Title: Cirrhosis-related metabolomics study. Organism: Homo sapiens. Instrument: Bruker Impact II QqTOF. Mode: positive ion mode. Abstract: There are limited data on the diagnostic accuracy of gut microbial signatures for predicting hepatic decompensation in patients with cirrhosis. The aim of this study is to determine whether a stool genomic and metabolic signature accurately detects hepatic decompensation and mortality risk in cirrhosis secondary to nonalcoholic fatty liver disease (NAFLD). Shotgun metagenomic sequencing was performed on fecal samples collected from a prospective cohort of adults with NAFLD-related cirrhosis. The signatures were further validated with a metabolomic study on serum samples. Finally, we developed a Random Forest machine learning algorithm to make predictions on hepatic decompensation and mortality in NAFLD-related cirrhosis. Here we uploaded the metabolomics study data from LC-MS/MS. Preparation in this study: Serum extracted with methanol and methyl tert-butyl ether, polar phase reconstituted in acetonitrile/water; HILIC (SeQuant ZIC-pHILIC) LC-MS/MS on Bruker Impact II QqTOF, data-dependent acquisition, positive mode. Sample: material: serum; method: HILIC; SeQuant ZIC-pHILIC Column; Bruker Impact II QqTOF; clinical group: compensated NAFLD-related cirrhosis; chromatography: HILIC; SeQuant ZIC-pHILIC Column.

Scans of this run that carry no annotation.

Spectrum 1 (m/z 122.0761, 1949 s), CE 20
> 40 %	122.0956

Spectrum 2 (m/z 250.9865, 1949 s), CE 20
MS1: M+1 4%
> 40 %	196.9630, 223.9749, 241.9847, 250.9871

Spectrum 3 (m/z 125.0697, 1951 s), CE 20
> 40 %	125.0701

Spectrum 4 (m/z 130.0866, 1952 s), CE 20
> 40 %	86.0956

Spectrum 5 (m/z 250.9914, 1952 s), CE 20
> 40 %	196.9643, 223.9755, 241.9858

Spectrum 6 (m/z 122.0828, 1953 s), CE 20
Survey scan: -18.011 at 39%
> 40 %	122.0950

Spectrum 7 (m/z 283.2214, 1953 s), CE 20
> 40 %	73.0277

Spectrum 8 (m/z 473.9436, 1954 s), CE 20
> 40 %	464.9544

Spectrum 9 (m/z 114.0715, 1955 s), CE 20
> 40 %	70.0649

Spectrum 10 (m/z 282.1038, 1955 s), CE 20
> 40 %	264.9993, 282.0997

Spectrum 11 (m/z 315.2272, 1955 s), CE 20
> 40 %	91.0541, 315.2282
10–40 %	149.0208

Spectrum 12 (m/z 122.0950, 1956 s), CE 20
> 40 %	122.0955

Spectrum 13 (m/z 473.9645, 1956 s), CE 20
> 40 %	464.9525, 473.9594

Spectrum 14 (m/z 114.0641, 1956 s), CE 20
> 40 %	70.0649, 114.0654

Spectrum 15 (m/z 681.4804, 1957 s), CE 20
> 40 %	663.4518, 664.4568
10–40 %	607.3903, 608.3949, 665.4595

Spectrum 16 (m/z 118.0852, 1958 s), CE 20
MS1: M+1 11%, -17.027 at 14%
> 40 %	72.0804

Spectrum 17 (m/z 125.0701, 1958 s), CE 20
> 40 %	84.0437, 125.0696

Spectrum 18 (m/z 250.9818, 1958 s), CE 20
> 40 %	196.9642, 223.9757, 241.9861, 250.9857

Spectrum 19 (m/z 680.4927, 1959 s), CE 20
> 40 %	663.4556, 664.4547
10–40 %	607.3882, 608.3909, 665.4572

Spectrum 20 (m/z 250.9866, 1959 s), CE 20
> 40 %	196.9639, 223.9754, 241.9863
10–40 %	250.9864

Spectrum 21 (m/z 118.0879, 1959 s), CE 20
> 40 %	72.0801

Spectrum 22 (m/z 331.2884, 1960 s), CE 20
> 40 %	91.0539

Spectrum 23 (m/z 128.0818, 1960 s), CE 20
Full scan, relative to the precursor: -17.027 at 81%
> 40 %	84.0805, 93.0579

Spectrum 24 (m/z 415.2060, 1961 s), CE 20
> 40 %	119.0846

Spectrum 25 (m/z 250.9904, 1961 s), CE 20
> 40 %	196.9629, 223.9757, 241.9864

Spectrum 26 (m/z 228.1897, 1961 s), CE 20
> 40 %	95.0849, 109.1016

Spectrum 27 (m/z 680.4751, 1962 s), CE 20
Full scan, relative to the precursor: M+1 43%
> 40 %	663.4521
10–40 %	607.3930, 664.4553, 665.4625

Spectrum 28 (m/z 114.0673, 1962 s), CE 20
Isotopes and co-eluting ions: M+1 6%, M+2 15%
> 40 %	70.0642, 114.0657

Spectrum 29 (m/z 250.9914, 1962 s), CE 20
> 40 %	196.9643, 223.9740, 241.9858

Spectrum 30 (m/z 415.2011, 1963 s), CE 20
> 40 %	119.0843

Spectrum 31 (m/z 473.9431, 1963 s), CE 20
> 40 %	464.9604

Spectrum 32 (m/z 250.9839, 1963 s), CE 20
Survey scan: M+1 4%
> 40 %	196.9637, 223.9738, 241.9850, 250.9849

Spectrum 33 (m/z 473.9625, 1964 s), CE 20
> 40 %	464.9552, 473.9576

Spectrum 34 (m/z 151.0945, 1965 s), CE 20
> 40 %	150.0907

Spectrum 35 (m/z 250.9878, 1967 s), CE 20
> 40 %	196.9630, 223.9744, 241.9853, 250.9856

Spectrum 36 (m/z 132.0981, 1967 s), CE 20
> 40 %	86.0961

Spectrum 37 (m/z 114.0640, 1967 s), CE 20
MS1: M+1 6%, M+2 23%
> 40 %	70.0650, 114.0656

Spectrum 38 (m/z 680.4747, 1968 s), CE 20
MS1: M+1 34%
> 40 %	663.4529, 664.4600
10–40 %	607.3939, 665.4585

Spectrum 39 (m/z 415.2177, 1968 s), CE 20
> 40 %	119.0840

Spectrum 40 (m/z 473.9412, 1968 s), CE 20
> 40 %	464.9560

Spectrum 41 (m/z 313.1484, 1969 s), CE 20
> 40 %	91.0542
10–40 %	149.0216, 311.1967

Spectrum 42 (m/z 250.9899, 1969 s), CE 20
> 40 %	196.9644, 223.9749, 241.9854, 250.9866

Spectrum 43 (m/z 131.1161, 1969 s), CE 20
> 40 %	86.0962

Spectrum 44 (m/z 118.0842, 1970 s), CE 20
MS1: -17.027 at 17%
> 40 %	72.0810

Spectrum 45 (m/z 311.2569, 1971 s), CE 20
> 40 %	91.0538, 149.0224

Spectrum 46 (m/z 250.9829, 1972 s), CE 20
> 40 %	196.9635, 223.9756, 241.9859, 250.9865

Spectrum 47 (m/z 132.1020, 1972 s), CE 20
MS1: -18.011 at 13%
> 40 %	86.0958

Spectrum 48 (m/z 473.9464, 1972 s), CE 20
> 40 %	464.9599

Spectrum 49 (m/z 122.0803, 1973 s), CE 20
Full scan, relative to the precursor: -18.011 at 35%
> 40 %	122.0953

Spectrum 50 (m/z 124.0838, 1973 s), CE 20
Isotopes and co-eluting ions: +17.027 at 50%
> 40 %	84.0443, 122.0957

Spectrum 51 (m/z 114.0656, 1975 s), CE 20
> 40 %	70.0640, 114.0652

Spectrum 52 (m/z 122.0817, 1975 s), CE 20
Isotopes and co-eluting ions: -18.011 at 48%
> 40 %	122.0955

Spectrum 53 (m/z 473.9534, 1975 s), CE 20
> 40 %	464.9570, 473.9573

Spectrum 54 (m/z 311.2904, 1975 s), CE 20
> 40 %	91.0535
10–40 %	149.0222

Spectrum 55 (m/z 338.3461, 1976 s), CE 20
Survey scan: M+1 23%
> 40 %	71.0853, 90.0554, 338.3422

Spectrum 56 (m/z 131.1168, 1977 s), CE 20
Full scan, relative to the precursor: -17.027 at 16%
> 40 %	86.0967
10–40 %	131.1162

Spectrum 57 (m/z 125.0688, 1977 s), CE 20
> 40 %	84.0441, 125.0695

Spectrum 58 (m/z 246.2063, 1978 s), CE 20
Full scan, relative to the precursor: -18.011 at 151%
> 40 %	246.2047

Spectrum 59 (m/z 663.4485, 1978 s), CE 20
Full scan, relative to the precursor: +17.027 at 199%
> 40 %	663.4488

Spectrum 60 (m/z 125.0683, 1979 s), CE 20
> 40 %	125.0698
